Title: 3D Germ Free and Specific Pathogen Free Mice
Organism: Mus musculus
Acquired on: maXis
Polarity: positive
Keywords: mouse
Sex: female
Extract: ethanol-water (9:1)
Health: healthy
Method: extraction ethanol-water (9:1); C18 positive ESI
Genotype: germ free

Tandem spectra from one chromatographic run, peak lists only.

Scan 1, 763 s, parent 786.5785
strong (>30%): 786.580
medium (5-30%): 482.373 457.102 407.301 338.155 243.943 226.956 203.129 200.133 125.092

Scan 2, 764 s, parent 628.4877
strong (>30%): 561.500 560.500
medium (5-30%): 491.031 409.423 226.954 218.924 200.951 163.056 158.969 79.065

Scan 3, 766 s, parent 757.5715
strong (>30%): 757.572
medium (5-30%): 755.901 645.461 320.857 257.233 203.136 186.132 184.084 139.080 115.082

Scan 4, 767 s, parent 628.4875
strong (>30%): 561.503 560.499
medium (5-30%): 626.295 562.507 560.581 501.313 395.265 88.055
weak (<5%): 189.090 115.081

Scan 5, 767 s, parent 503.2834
strong (>30%): 503.281
medium (5-30%): 458.277 457.275 399.235 347.308 245.076 239.128 218.918 190.010 98.930

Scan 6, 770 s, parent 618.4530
strong (>30%): 560.495
medium (5-30%): 616.576 615.566 562.508 561.494 502.409 398.208 218.919 203.107 82.954

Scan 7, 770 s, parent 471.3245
strong (>30%): 471.321
medium (5-30%): 469.212 349.235 343.254 330.095 177.037 171.112 140.979 139.100 135.009

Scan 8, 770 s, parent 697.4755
strong (>30%): 561.496 560.494
medium (5-30%): 562.501 509.115 457.939 357.132 310.148 300.889 215.151 87.050

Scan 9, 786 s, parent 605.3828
strong (>30%): 603.405 538.395 537.395
medium (5-30%): 603.081 553.342 540.373 537.467 329.232 105.007 97.114

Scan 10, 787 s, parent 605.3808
strong (>30%): 537.395
medium (5-30%): 603.505 603.410 539.394 538.479 538.400 537.497 369.216 275.151 143.020

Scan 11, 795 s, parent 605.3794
strong (>30%): 537.391
medium (5-30%): 539.401 538.400 446.936 400.805 332.816 282.971 200.955 148.990 120.996
